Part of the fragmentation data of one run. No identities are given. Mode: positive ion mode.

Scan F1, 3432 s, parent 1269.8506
|Peak m/z|int|
|---|---|
|309.347|423|
|341.185|228|
|458.219|154|
|476.122|155|
|477.446|204|
|494.595|211|
|496.475|234|
|520.516|177|
|572.498|138|
|580.661|151|
|620.340|512|
|660.380|130|
|665.776|207|
|687.890|226|
|717.703|237|
|718.744|313|
|733.052|324|
|760.739|185|
|774.942|367|
|806.740|270|
|834.850|355|
|925.796|153|
|963.016|221|
|963.942|134|
|978.912|374|
|985.957|148|
|998.046|244|
|1087.244|160|
|1099.075|184|
|1120.161|179|
|1192.966|160|
|1226.199|335|
|1226.966|588|
|1227.808|233|
|1252.468|999|
|1253.289|140|

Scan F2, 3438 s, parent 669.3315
|Peak m/z|int|
|---|---|
|153.140|15|
|165.144|13|
|181.233|15|
|183.165|10|
|283.268|32|
|295.282|688|
|295.958|35|
|312.386|19|
|340.035|221|
|340.771|13|
|442.523|12|
|452.550|30|
|482.568|41|
|538.743|30|
|609.608|12|
|610.641|12|
|612.616|16|
|613.560|84|
|622.847|11|
|633.694|18|
|634.738|11|
|650.733|387|
|652.191|999|

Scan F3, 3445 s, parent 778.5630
|Peak m/z|int|
|---|---|
|184.041|301|
|185.022|137|
|186.045|101|
|187.077|24|
|355.284|14|
|385.410|175|
|386.319|363|
|387.309|276|
|388.364|11|
|389.358|134|
|390.325|348|
|391.374|27|
|392.324|723|
|393.343|999|
|394.376|594|
|418.460|12|
|637.708|117|
|719.241|19|
|734.654|11|
|735.717|19|
|759.691|110|
|760.669|660|
|761.686|21|

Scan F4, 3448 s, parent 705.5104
|Peak m/z|int|
|---|---|
|184.029|426|
|185.078|66|
|186.138|10|
|267.286|14|
|311.352|12|
|313.347|18|
|314.357|40|
|339.365|124|
|340.295|262|
|341.320|180|
|342.343|65|
|364.292|699|
|365.309|999|
|366.302|761|
|367.289|148|
|390.314|114|
|391.334|224|
|392.294|163|
|393.324|45|
|563.596|90|
|564.618|90|
|645.799|12|
|647.562|69|
|648.612|17|
|649.504|51|
|685.790|13|
|686.681|324|
|687.667|274|
|688.631|12|

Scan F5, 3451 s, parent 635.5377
|Peak m/z|int|
|---|---|
|135.146|11|
|197.221|10|
|211.165|12|
|225.137|17|
|265.216|22|
|267.311|11|
|289.341|26|
|291.294|15|
|295.330|10|
|305.302|25|
|307.326|528|
|308.191|12|
|309.263|31|
|311.269|17|
|337.354|11|
|368.394|39|
|369.430|27|
|523.359|110|
|561.507|11|
|575.544|17|
|577.726|16|
|579.433|999|
|580.124|44|
|599.611|25|
|600.689|30|
|616.743|56|
|617.680|165|
|618.613|173|

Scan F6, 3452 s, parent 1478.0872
|Peak m/z|int|
|---|---|
|339.360|16|
|364.326|56|
|385.322|108|
|390.360|13|
|392.326|273|
|508.369|26|
|561.667|46|
|591.709|21|
|592.617|36|
|593.735|22|
|603.679|31|
|604.779|62|
|605.715|17|
|635.736|78|
|702.648|158|
|718.787|75|
|720.680|47|
|732.761|65|
|733.679|56|
|734.830|85|
|744.692|55|
|745.681|41|
|746.810|75|
|758.790|91|
|760.640|144|
|761.778|19|
|774.707|29|
|775.872|53|
|776.686|999|
|777.429|15|
|929.911|12|
|952.908|92|
|998.889|90|
|1025.088|27|
|1337.498|15|
|1419.219|32|

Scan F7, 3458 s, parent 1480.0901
|Peak m/z|int|
|---|---|
|364.325|51|
|385.416|124|
|386.417|135|
|390.350|56|
|392.398|332|
|393.322|193|
|562.654|69|
|636.691|129|
|637.692|69|
|702.678|160|
|703.719|213|
|704.728|109|
|718.780|101|
|719.829|66|
|720.706|999|
|721.668|97|
|732.723|59|
|734.798|243|
|744.862|62|
|745.827|68|
|746.750|250|
|747.712|63|
|759.794|69|
|760.706|634|
|761.805|81|
|774.800|177|
|775.838|58|
|776.710|552|
|777.710|911|
|778.754|703|
|943.842|70|
|954.037|116|
|954.992|76|
|1000.038|115|
|1000.989|94|
|1421.365|86|

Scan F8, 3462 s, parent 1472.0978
|Peak m/z|int|
|---|---|
|364.361|47|
|561.584|12|
|627.794|28|
|628.696|42|
|629.651|999|
|630.837|13|
|702.645|154|
|768.585|16|
|769.704|62|
|770.706|684|
|992.930|92|

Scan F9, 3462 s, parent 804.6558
|Peak m/z|int|
|---|---|
|93.070|13|
|95.085|22|
|104.106|16|
|107.084|16|
|125.000|49|
|146.982|21|
|183.167|12|
|184.073|999|
|185.077|226|
|186.077|181|
|187.081|40|
|203.896|11|
|330.275|11|
|332.344|10|
|334.961|11|
|361.936|12|
|768.610|12|
|791.559|10|

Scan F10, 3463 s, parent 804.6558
|Peak m/z|int|
|---|---|
|184.072|317|
|185.034|67|
|186.151|91|
|187.136|29|
|309.327|20|
|385.363|121|
|386.415|148|
|387.434|134|
|391.419|36|
|393.422|20|
|418.358|341|
|419.381|645|
|420.403|391|
|465.424|20|
|536.524|78|
|546.724|20|
|566.831|20|
|591.484|30|
|605.746|376|
|606.749|61|
|617.698|27|
|619.696|999|
|635.633|479|
|636.672|49|
|663.711|413|
|699.697|20|
|709.692|21|
|731.287|26|
|745.572|399|
|746.708|89|
|760.616|34|
|761.692|87|
|768.634|25|
|769.967|42|
|786.723|472|
|787.812|88|

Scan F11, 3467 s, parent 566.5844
|Peak m/z|int|
|---|---|
|310.363|177|
|547.771|63|
|548.713|999|
|549.677|315|

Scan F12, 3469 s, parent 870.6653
|Peak m/z|int|
|---|---|
|164.077|49|
|184.073|999|
|228.891|56|
|246.088|323|
|252.238|51|
|260.105|72|
|260.867|55|
|261.274|44|
|307.263|198|
|309.279|195|
|338.836|55|
|441.666|55|
|599.505|53|
|611.981|50|
|629.535|76|
|637.003|56|
|671.688|50|
|685.609|150|
|798.299|52|
|822.567|51|

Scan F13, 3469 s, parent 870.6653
|Peak m/z|int|
|---|---|
|184.126|31|
|246.186|25|
|266.333|15|
|308.125|19|
|309.331|50|
|464.546|20|
|482.513|17|
|490.466|19|
|508.537|22|
|509.401|16|
|570.483|20|
|590.630|15|
|603.658|21|
|604.833|33|
|605.669|21|
|614.661|44|
|615.793|36|
|629.566|14|
|684.085|26|
|684.851|28|
|685.747|999|
|686.632|28|
|702.882|15|
|729.854|146|
|772.939|21|
|794.820|24|
|807.872|26|
|809.002|16|
|810.902|24|
|811.691|105|
|812.868|252|
|824.956|44|
|834.974|57|
|838.841|18|
|852.887|148|
|853.781|73|

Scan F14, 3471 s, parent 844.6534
|Peak m/z|int|
|---|---|
|184.039|132|
|490.541|12|
|506.399|25|
|550.508|31|
|589.752|20|
|657.844|12|
|658.852|20|
|659.722|999|
|660.708|27|
|661.673|16|
|682.806|20|
|703.671|42|
|784.898|46|
|785.682|335|
|786.798|29|
|809.886|19|
|826.773|53|
|827.976|11|

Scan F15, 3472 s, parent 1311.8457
|Peak m/z|int|
|---|---|
|545.935|12|
|564.681|24|
|566.739|124|
|567.597|13|
|568.776|29|
|619.477|10|
|685.855|12|
|708.700|13|
|744.826|247|
|746.681|999|
|747.613|48|
|760.892|73|
|772.644|24|
|774.651|77|
|792.348|11|
|915.901|11|
|932.916|13|
|943.923|14|
|946.810|31|
|1002.104|13|
|1027.553|16|
|1043.069|11|
|1055.969|12|
|1101.027|16|
|1109.124|11|
|1120.036|11|
|1121.075|13|
|1142.367|13|
|1174.995|14|
|1236.141|34|
|1255.073|11|
|1266.083|21|
|1280.344|17|
|1293.664|52|
|1294.931|20|

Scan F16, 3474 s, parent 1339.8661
|Peak m/z|int|
|---|---|
|561.314|43|
|567.825|94|
|568.731|90|
|613.775|70|
|614.564|48|
|631.738|49|
|633.568|66|
|637.355|97|
|641.560|43|
|653.795|102|
|667.470|49|
|733.946|45|
|735.697|37|
|746.960|37|
|766.837|73|
|771.804|247|
|772.909|196|
|774.732|999|
|786.743|121|
|800.974|267|
|975.108|147|
|1003.931|64|
|1049.393|86|
|1119.138|224|
|1135.929|80|
|1137.529|48|
|1145.867|54|
|1148.629|27|
|1163.328|36|
|1178.061|65|
|1196.128|103|
|1282.320|57|
|1292.925|38|
|1306.143|78|
|1310.280|38|
|1322.204|260|

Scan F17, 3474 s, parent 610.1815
|Peak m/z|int|
|---|---|
|91.057|18|
|147.065|29|
|149.045|489|
|167.055|140|
|221.084|533|
|223.063|11|
|225.043|86|
|239.095|315|
|266.999|140|
|268.978|46|
|281.051|285|
|283.030|19|
|283.263|33|
|285.009|999|
|286.009|25|
|296.331|12|
|299.061|477|
|300.062|12|
|326.965|40|
|339.038|32|
|341.017|17|
|344.976|169|
|355.070|700|
|356.070|22|
|359.028|33|
|373.080|12|
|400.984|260|
|401.985|10|
|415.036|55|
|418.995|168|

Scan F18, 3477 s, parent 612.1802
|Peak m/z|int|
|---|---|
|149.044|152|
|150.043|23|
|151.041|24|
|167.055|45|
|221.084|232|
|222.084|63|
|223.080|84|
|225.042|17|
|239.094|135|
|240.095|42|
|241.091|55|
|264.267|18|
|281.050|80|
|282.051|33|
|283.047|74|
|285.009|109|
|286.009|41|
|287.006|82|
|299.061|137|
|300.061|64|
|301.058|107|
|346.973|17|
|355.069|666|
|356.069|421|
|357.066|999|
|375.078|16|
|400.985|26|
|401.984|23|
|402.982|80|
|415.036|47|
|416.035|38|
|417.034|131|
|418.995|17|
|419.995|16|
|420.992|58|
|491.053|66|

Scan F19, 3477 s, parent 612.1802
|Peak m/z|int|
|---|---|
|221.071|52|
|222.150|21|
|223.145|22|
|264.308|11|
|267.019|24|
|269.051|15|
|281.056|52|
|282.043|25|
|283.069|48|
|307.314|14|
|355.118|679|
|356.127|528|
|357.096|999|
|371.156|35|
|372.080|30|
|373.134|63|
|417.165|19|
|491.106|14|
|555.497|29|
|556.514|10|
|578.148|21|
|579.201|85|
|593.826|17|
|595.059|51|

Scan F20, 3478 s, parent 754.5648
|Peak m/z|int|
|---|---|
|184.084|10|
|294.352|14|
|295.313|24|
|361.300|138|
|362.288|258|
|363.292|193|
|364.247|48|
|365.261|45|
|366.375|22|
|390.427|25|
|391.364|31|
|392.325|652|
|393.327|999|
|394.325|615|
|571.654|18|
|613.623|679|
|614.353|14|
|695.596|126|
|711.618|54|
|734.831|11|
|735.691|41|
|736.653|507|
|737.466|14|

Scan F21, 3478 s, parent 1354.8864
|Peak m/z|int|
|---|---|
|380.450|40|
|456.351|122|
|553.372|62|
|567.662|106|
|569.856|168|
|599.522|132|
|635.689|91|
|691.621|219|
|724.845|79|
|746.839|76|
|747.834|342|
|754.765|109|
|770.808|330|
|771.842|339|
|786.807|728|
|787.730|999|
|788.881|375|
|789.777|158|
|795.871|43|
|803.854|109|
|807.625|21|
|814.992|48|
|854.999|77|
|990.117|75|
|1089.187|74|
|1133.290|180|
|1150.025|180|
|1152.130|135|
|1260.972|82|
|1311.505|24|
|1336.919|444|

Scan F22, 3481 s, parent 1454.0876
|Peak m/z|int|
|---|---|
|361.317|75|
|364.282|130|
|392.343|267|
|484.411|22|
|561.632|68|
|611.669|111|
|684.697|30|
|701.302|14|
|702.617|300|
|703.253|13|
|720.742|55|
|721.788|17|
|734.762|64|
|751.652|49|
|752.692|999|
|953.011|132|
|974.912|149|
|1394.314|10|

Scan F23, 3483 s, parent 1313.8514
|Peak m/z|int|
|---|---|
|566.795|21|
|567.617|39|
|568.716|124|
|613.632|19|
|623.793|15|
|709.478|35|
|711.628|24|
|745.721|84|
|746.753|999|
|747.749|389|
|748.840|225|
|760.692|14|
|761.887|16|
|762.900|72|
|766.726|22|
|772.900|16|
|774.778|116|
|794.730|23|
|823.152|14|
|930.791|29|
|972.330|23|
|976.200|23|
|986.833|17|
|998.927|19|
|1019.852|25|
|1023.019|609|
|1057.760|23|
|1127.997|25|
|1156.339|15|
|1216.173|21|
|1255.056|48|
|1256.425|19|
|1268.212|19|
|1270.216|16|
|1296.448|30|
|1297.349|28|

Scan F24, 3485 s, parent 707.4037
|Peak m/z|int|
|---|---|
|165.193|11|
|179.151|10|
|184.069|507|
|185.034|53|
|237.251|15|
|322.047|299|
|322.789|13|
|332.704|13|
|350.113|15|
|351.393|999|
|352.247|29|
|365.299|14|
|366.399|17|
|367.350|15|
|563.723|27|
|564.677|55|
|565.672|287|
|566.647|120|
|583.627|10|
|587.746|13|
|609.642|21|
|648.783|12|
|649.695|13|
|651.684|25|
|688.680|90|
|690.326|560|
|691.089|14|

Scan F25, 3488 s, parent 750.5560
|Peak m/z|int|
|---|---|
|91.054|13|
|95.085|26|
|107.085|12|
|109.100|15|
|119.085|17|
|120.966|56|
|121.101|27|
|129.054|12|
|133.101|18|
|135.116|14|
|145.997|11|
|164.008|158|
|184.073|999|
|185.076|361|
|186.077|297|
|187.080|61|
|188.077|11|
|203.180|13|
|305.280|15|
|359.257|109|
|361.271|83|
|364.260|17|
|386.343|10|
|387.288|204|
|390.276|20|
|392.290|30|
|441.239|33|
|495.256|11|
|551.328|28|
|587.538|40|
|607.388|28|
|609.520|62|
|663.450|16|
|672.130|11|
|707.496|184|

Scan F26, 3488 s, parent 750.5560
|Peak m/z|int|
|---|---|
|184.066|579|
|185.081|253|
|186.061|172|
|187.085|25|
|292.342|24|
|294.355|20|
|359.329|215|
|361.342|192|
|362.312|16|
|364.321|999|
|365.266|81|
|387.349|487|
|390.413|707|
|391.256|19|
|392.332|796|
|392.986|46|
|412.275|77|
|441.418|29|
|459.442|25|
|484.476|20|
|510.413|20|
|565.718|34|
|587.733|20|
|607.537|18|
|609.658|192|
|625.743|45|
|626.734|80|
|627.808|31|
|652.745|15|
|663.513|456|
|664.456|18|
|707.632|955|
|708.658|31|
|714.818|20|
|732.653|437|
|733.658|25|

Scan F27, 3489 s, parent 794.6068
|Peak m/z|int|
|---|---|
|184.068|999|
|264.295|14|
|508.500|29|
|526.433|123|
|611.768|11|
|614.828|22|
|653.656|965|
|654.298|36|
|734.790|11|
|735.680|172|

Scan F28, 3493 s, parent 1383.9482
|Peak m/z|int|
|---|---|
|566.566|410|
|800.383|570|
|972.861|229|
|1021.418|838|
|1182.886|322|
|1238.725|340|
|1329.363|803|
|1338.071|606|
|1368.394|999|

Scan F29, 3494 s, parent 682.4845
|Peak m/z|int|
|---|---|
|231.165|68|
|243.204|58|
|256.291|50|
|297.672|80|
|312.363|71|
|337.380|65|
|357.354|58|
|381.471|84|
|382.240|68|
|395.198|55|
|396.675|67|
|397.936|93|
|399.452|241|
|426.712|61|
|429.431|64|
|430.354|48|
|441.402|97|
|442.306|56|
|452.768|77|
|454.436|74|
|467.524|73|
|495.677|50|
|520.738|65|
|537.500|145|
|544.854|67|
|558.768|154|
|562.736|186|
|584.482|136|
|585.494|100|
|620.949|68|
|622.784|74|
|626.890|152|
|627.560|119|
|663.771|164|
|664.793|999|
|665.649|813|

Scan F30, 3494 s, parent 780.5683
|Peak m/z|int|
|---|---|
|183.985|12|
|296.302|12|
|364.296|16|
|365.406|19|
|366.347|13|
|387.323|200|
|388.332|433|
|389.312|250|
|390.240|37|
|391.334|35|
|392.331|659|
|393.336|999|
|394.341|471|
|395.298|10|
|418.436|11|
|419.454|35|
|420.458|15|
|511.497|12|
|637.823|18|
|638.674|34|
|639.664|447|
|721.629|19|
|761.681|36|
|762.678|293|
|763.703|11|

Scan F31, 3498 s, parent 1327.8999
|Peak m/z|int|
|---|---|
|327.013|34|
|329.175|12|
|372.919|13|
|383.256|69|
|439.226|57|
|440.353|32|
|441.308|68|
|495.430|341|
|496.409|280|
|497.430|57|
|550.733|15|
|551.460|239|
|552.365|175|
|553.551|78|
|554.387|23|
|607.563|210|
|608.454|495|
|609.588|138|
|663.538|553|
|664.529|999|
|665.595|716|
|760.834|11|
|761.934|31|
|762.814|120|
|788.938|11|

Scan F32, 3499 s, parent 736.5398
|Peak m/z|int|
|---|---|
|124.999|23|
|184.073|999|
|185.077|242|
|186.078|104|
|294.315|378|
|295.319|410|
|296.322|61|
|327.065|25|
|383.132|15|
|495.259|54|
|496.243|14|
|551.325|82|
|607.390|80|
|663.451|12|

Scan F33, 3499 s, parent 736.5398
|Peak m/z|int|
|---|---|
|184.016|707|
|185.049|157|
|186.015|46|
|294.334|448|
|295.315|474|
|296.319|64|
|297.284|21|
|448.422|22|
|449.413|56|
|538.586|11|
|551.651|24|
|589.652|17|
|594.878|16|
|595.642|10|
|607.482|67|
|639.025|15|
|663.543|999|
|664.545|59|
|666.398|12|
|679.599|17|
|692.679|43|
|718.770|50|
|719.756|13|

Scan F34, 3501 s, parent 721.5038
|Peak m/z|int|
|---|---|
|184.087|568|
|185.054|122|
|186.215|42|
|465.839|15|
|483.314|11|
|579.645|18|
|580.724|115|
|581.715|117|
|583.222|16|
|607.630|155|
|663.539|999|
|664.189|39|

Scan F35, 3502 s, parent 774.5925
|Peak m/z|int|
|---|---|
|184.074|999|
|184.947|103|
|186.080|15|
|390.383|13|
|414.451|18|
|633.658|46|
|650.818|13|
|651.702|28|
|731.629|271|
|756.677|10|

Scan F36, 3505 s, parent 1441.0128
|Peak m/z|int|
|---|---|
|339.220|122|
|378.272|161|
|714.641|114|
|724.702|136|
|752.757|207|
|775.854|110|
|779.687|272|
|788.805|999|
|881.847|156|
|1208.980|336|
|1220.804|526|
|1382.061|259|
|1424.401|133|

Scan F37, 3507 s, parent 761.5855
|Peak m/z|int|
|---|---|
|184.107|999|
|185.083|120|

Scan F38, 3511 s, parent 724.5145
|Peak m/z|int|
|---|---|
|184.161|157|
|185.190|35|
|263.234|18|
|311.358|406|
|361.314|256|
|364.339|739|
|386.320|22|
|438.507|33|
|441.406|49|
|467.536|31|
|484.530|38|
|547.669|21|
|554.287|18|
|578.007|20|
|583.517|78|
|596.612|28|
|599.724|37|
|600.723|104|
|605.844|34|
|609.505|37|
|610.257|21|
|625.964|28|
|648.331|20|
|663.823|96|
|664.653|472|
|665.673|999|
|666.812|28|
|667.613|20|
|668.617|116|
|681.596|979|
|682.556|46|
|689.706|19|
|694.941|20|
|705.997|55|
|706.747|239|
|707.615|25|

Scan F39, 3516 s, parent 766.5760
|Peak m/z|int|
|---|---|
|184.091|92|
|185.147|32|
|186.192|24|
|265.332|13|
|280.330|25|
|378.311|999|
|378.947|55|
|389.351|390|
|390.419|34|
|406.336|36|
|584.891|22|
|585.744|83|
|586.793|50|
|587.778|15|
|588.871|11|
|603.837|17|
|604.817|17|
|611.739|48|
|625.621|163|
|707.746|34|
|723.589|31|
|748.716|185|
|749.765|28|

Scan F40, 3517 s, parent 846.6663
|Peak m/z|int|
|---|---|
|184.077|817|
|185.217|21|
|246.088|19|
|283.285|295|
|297.297|23|
|309.304|271|
|339.393|27|
|506.560|26|
|507.480|29|
|508.499|45|
|534.549|29|
|545.281|20|
|549.588|31|
|552.474|62|
|562.442|34|
|572.819|20|
|590.711|44|
|591.687|201|
|601.797|34|
|659.715|59|
|660.768|90|
|661.714|999|
|662.683|25|
|663.761|63|
|687.833|111|
|705.665|941|
|785.846|24|
|786.796|76|
|787.682|373|
|788.740|517|
|789.613|20|
|802.880|17|
|811.894|39|
|814.847|28|
|828.750|141|
|829.912|55|

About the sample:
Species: Homo sapiens
Mass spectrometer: LTQ Orbitrap Velos
Preparation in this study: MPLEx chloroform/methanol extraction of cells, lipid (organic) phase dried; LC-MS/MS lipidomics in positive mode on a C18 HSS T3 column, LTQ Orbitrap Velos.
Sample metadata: treatment: mock infection (control); method: lipidomics LC-MS/MS, HSST3 column, positive mode; material: primary lung fibroblasts; time: 48 h
Project: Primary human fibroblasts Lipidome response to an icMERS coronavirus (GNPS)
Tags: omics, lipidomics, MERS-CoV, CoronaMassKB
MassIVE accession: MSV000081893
